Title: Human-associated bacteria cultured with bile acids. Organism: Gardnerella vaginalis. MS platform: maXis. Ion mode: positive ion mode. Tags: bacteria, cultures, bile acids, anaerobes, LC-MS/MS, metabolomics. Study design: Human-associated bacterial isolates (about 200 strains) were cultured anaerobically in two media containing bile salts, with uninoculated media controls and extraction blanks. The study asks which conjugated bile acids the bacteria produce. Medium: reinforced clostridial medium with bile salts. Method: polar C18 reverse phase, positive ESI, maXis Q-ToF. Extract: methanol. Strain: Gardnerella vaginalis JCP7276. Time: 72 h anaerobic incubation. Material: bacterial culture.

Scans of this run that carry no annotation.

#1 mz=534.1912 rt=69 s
DOMINANT [above 50% of base peak]: 369.1094	240.0540	222.0446	166.0858. MAJOR [15-50%]: 532.2504	463.1958	462.1945	387.1252	367.1277	263.1378	244.1303	205.0338	204.0339	203.1012	187.1047	156.0788	155.0824	129.1033	127.0899	120.0809	114.0686	110.0718.

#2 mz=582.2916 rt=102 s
DOMINANT [above 50% of base peak]: 454.2282	357.1786. MAJOR [15-50%]: 582.2930	459.2670	455.2404	368.1883	268.1264	244.1280	187.1070	159.0741	155.0823. MINOR [4-15%]: 457.2722	437.2072	434.2047	359.1831	358.1843	335.1397	311.1680	311.1259	299.1253	252.1340	186.1003.

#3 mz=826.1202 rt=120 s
DOMINANT [above 50% of base peak]: 622.0273. MAJOR [15-50%]: 188.0715. MINOR [4-15%]: 623.0325	205.0978	189.0761	146.0594. TRACE [below 4%]: 540.0117.

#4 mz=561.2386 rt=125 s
DOMINANT [above 50% of base peak]: 247.1110	188.0720. MAJOR [15-50%]: 418.1751	417.1776	304.1356	284.1582	214.1189	212.1021	199.1069	171.0795	143.0797	86.0990	86.0575. MINOR [4-15%]: 552.2098	530.9915	478.2462	430.2302	412.2149	155.0827	129.1004	128.0459	124.0395.

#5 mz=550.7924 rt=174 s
DOMINANT [above 50% of base peak]: 230.1133. MAJOR [15-50%]: 365.2187	337.2247	235.1453	136.0756. MINOR [4-15%]: 399.1992	366.2272	338.2249	263.1394	252.1353	245.1302	240.1747	233.1299	231.1177	217.1336	213.0863	183.1497	155.0818	133.0611	116.0713	86.0960. TRACE [below 4%]: 360.1954.

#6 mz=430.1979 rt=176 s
DOMINANT [above 50% of base peak]: 381.1663	380.6643. MAJOR [15-50%]: 430.1967	310.1611. MINOR [4-15%]: 407.1971	382.1644	381.6623	380.7904	379.6790	371.6758	371.6557	365.1784	362.6624	317.1350	310.6631	287.1560	270.1355	261.1220	215.1374	102.0546	86.0982	84.0438.

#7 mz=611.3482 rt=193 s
DOMINANT [above 50% of base peak]: 245.1134. MAJOR [15-50%]: 583.3254	296.1970	197.1300. MINOR [4-15%]: 584.3306	555.3308	492.3172	455.2672	427.2719	395.2667	367.2665	358.2136	355.1655	343.1869	342.1786	246.1169	209.0921	195.1140	169.1335	120.0826	101.0721	86.0966.

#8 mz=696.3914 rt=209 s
DOMINANT [above 50% of base peak]: 245.1138	200.1397. MAJOR [15-50%]: 693.8719	628.9968	583.3220	531.3060	473.7438	342.1907	263.1356	226.1150	211.1466	177.1009	173.1295	120.0798	86.0618. MINOR [4-15%]: 486.2640	343.1957	314.1985	246.1135	215.1433	201.1444	102.0528.

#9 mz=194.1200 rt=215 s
DOMINANT [above 50% of base peak]: 135.0441. MAJOR [15-50%]: 107.0484. MINOR [4-15%]: 171.0539	168.9565	167.1239	154.0725	153.0609	149.0139	148.0854	141.9699	139.0306	136.9666	136.0524	135.0968	133.0708	131.0043	105.0686	101.0588	81.0690. TRACE [below 4%]: 194.1170.

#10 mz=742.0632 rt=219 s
DOMINANT [above 50% of base peak]: 200.1390. MAJOR [15-50%]: 667.3613	666.6979	666.3582	228.1311	183.1129	155.1167	120.0793	86.0951. MINOR [4-15%]: 667.0069	633.6782	570.2650	474.2033	453.2396	402.1196	342.1815	312.1866	254.1482	211.1403	201.1501	183.1502	136.0758.

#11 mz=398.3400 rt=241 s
DOMINANT [above 50% of base peak]: 398.3425. MINOR [4-15%]: 396.3135	391.9978	317.9987	305.0735	300.9387	272.0768	257.0790	249.0847	245.9361	245.1560	219.0536	214.9226	182.0314	162.0764	159.9823	150.0172	133.9686	99.9864	98.0902	86.0945. TRACE [below 4%]: 386.8979.

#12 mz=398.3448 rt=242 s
DOMINANT [above 50% of base peak]: 398.3462. MINOR [4-15%]: 371.9732	316.0887	308.9028	296.9449	292.8390	288.9175	282.9677	278.1187	274.9458	263.0056	238.8550	237.8168	208.0280	201.0811	178.9948	178.9455	176.9027	165.0783	158.9805	137.0951	100.9925.

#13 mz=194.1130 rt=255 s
DOMINANT [above 50% of base peak]: 135.0436	107.0483. MINOR [4-15%]: 175.9893	167.9177	152.9470	141.9751	137.0589	136.0480	133.0632	132.9663	124.1177	121.0919	116.9892	114.0892	100.9401	100.0203	91.0592	85.9417	84.0566	81.9354	80.0503	80.0112.

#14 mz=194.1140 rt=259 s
DOMINANT [above 50% of base peak]: 135.0448	107.0501. MAJOR [15-50%]: 151.0764. MINOR [4-15%]: 177.0734	175.1000	170.9970	164.9095	151.9768	150.0827	146.0297	137.0469	133.9429	133.0777	124.1092	115.9977	113.9481	108.8705	108.0589	98.0608	85.9434	77.0374.

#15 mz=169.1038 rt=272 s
DOMINANT [above 50% of base peak]: 84.9609. MINOR [4-15%]: 149.0090	146.0290	145.0788	126.9874	124.9745	124.1249	123.9635	120.9796	120.0767	108.0316	104.0571	102.9669	99.8830	99.0635	98.0590	97.9689.

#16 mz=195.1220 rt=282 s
DOMINANT [above 50% of base peak]: 135.0439. MAJOR [15-50%]: 107.0492. MINOR [4-15%]: 195.1229	188.0448	185.0406	182.0571	178.9331	174.8829	170.9648	154.0758	147.9554	121.0987	118.9201	115.0092	113.9405	83.0289	77.0379. TRACE [below 4%]: 178.0952	138.9785	110.0048.

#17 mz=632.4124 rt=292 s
DOMINANT [above 50% of base peak]: 355.2633. MAJOR [15-50%]: 465.2534	447.2406	373.2740	356.2674. MINOR [4-15%]: 483.2635	466.2549	448.2467	431.2766	374.2787	357.2710	337.2521.

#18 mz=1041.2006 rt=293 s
DOMINANT [above 50% of base peak]: 855.5304	632.9132	632.4120	373.2737. MAJOR [15-50%]: 856.5325	818.5900	817.5834	633.4175	374.2782	355.2628. MINOR [4-15%]: 857.5387	837.0549	836.5562	799.5750	634.4138	633.9178	624.4088	623.9115	623.4075	391.2854	356.2666. TRACE [below 4%]: 437.2737.

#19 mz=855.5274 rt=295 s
DOMINANT [above 50% of base peak]: 855.5276	465.2496. MAJOR [15-50%]: 466.2545	453.2652	447.2386. MINOR [4-15%]: 853.4472	658.8774	607.1857	518.8303	484.2660	483.2717	483.1782	449.2488	448.5286	448.2502	445.0653	406.2026	355.2584	221.1570	203.1449	194.9455	122.9248.

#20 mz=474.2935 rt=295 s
DOMINANT [above 50% of base peak]: 465.2516	431.2771	355.2640. MAJOR [15-50%]: 447.2408	432.2802	356.2648. MINOR [4-15%]: 469.2395	467.2536	466.2574	449.2852	448.2360	437.2466	435.2512	433.2859	429.2336	419.1241	417.2366	337.2540	271.1176	159.1187. TRACE [below 4%]: 357.2692	211.1429.

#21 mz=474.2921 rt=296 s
DOMINANT [above 50% of base peak]: 447.2412	431.2761	355.2625. MAJOR [15-50%]: 466.2535	465.2512	432.2824	356.2680. MINOR [4-15%]: 450.2574	449.2912	449.2545	448.2412	435.2567	433.2885	419.2362	418.2408	417.2402	374.2722	373.2775	233.1529	229.1599	227.1810	227.1403.

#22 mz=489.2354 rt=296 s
DOMINANT [above 50% of base peak]: 465.2541	447.2429. MAJOR [15-50%]: 483.2776	466.2648	453.2542	433.2357	431.2759	411.2208	80.9478. MINOR [4-15%]: 481.1877	456.7523	454.2629	435.2430	434.1474	432.2829	429.2306	355.2606	337.2376	319.2408	307.1309	263.7890	90.9766.

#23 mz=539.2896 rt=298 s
DOMINANT [above 50% of base peak]: 465.2556. MAJOR [15-50%]: 527.2285	493.2562	483.2588	466.2599	453.2516	447.2378	429.2450	411.2323	401.3936. MINOR [4-15%]: 537.3005	518.9868	480.2706	461.2260	449.2493	448.7178	447.7463	434.2070	316.1341	308.8777	298.1292	229.1562.

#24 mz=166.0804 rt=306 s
DOMINANT [above 50% of base peak]: 84.9594. MAJOR [15-50%]: 120.0803	103.0552. MINOR [4-15%]: 149.0144	140.0495	131.0035	128.9466	119.0656	112.9924	104.0775	98.0608	93.0684	93.0429	91.0571.

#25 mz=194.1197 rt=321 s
DOMINANT [above 50% of base peak]: 135.0444	107.0502. MINOR [4-15%]: 180.0413	178.0811	176.0820	165.0230	149.0625	136.0453	133.0655	131.0005	121.0669	115.8749	109.0395	97.9874.

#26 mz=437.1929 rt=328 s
DOMINANT [above 50% of base peak]: 437.1937. MAJOR [15-50%]: 353.3948	250.9707. MINOR [4-15%]: 400.8133	370.8750	350.8101	346.9205	317.1063	288.9306	280.9282	259.0935	252.8931	226.9686	222.9253	191.1781	175.9713	172.9591	168.9374	135.0747	133.1749	84.0801	82.0644.

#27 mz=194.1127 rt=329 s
DOMINANT [above 50% of base peak]: 135.0445. MAJOR [15-50%]: 192.1745	121.0297	107.0507. MINOR [4-15%]: 177.1658	177.0735	162.1205	154.9384	150.0663	149.9615	140.9578	136.0949	134.9786	132.0881	107.9587	105.0696	98.0584	92.9010	82.9798.

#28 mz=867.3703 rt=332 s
DOMINANT [above 50% of base peak]: 453.1710. MAJOR [15-50%]: 454.1760. MINOR [4-15%]: 677.2208	636.7536	582.7299	455.1670	251.2023	231.0498	145.0055	90.9787. TRACE [below 4%]: 829.2018	704.0729	660.7849	552.8621	460.8667	453.1194	379.1787	326.8974	207.1198	180.0898	157.1351	136.0768.

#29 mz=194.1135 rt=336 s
DOMINANT [above 50% of base peak]: 135.0442	107.0492. MINOR [4-15%]: 180.0075	168.1590	154.0714	144.0822	136.0497	134.0695	120.0808	107.9598	107.0720	106.0387	98.0565	80.9523.

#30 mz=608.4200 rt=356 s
DOMINANT [above 50% of base peak]: 357.2787. MAJOR [15-50%]: 449.2590	358.2831. MINOR [4-15%]: 467.2670	450.2621	431.2490	412.2754	403.2703	321.2599. TRACE [below 4%]: 468.2734	432.2498	403.7740	394.2619	359.2856	339.2674.
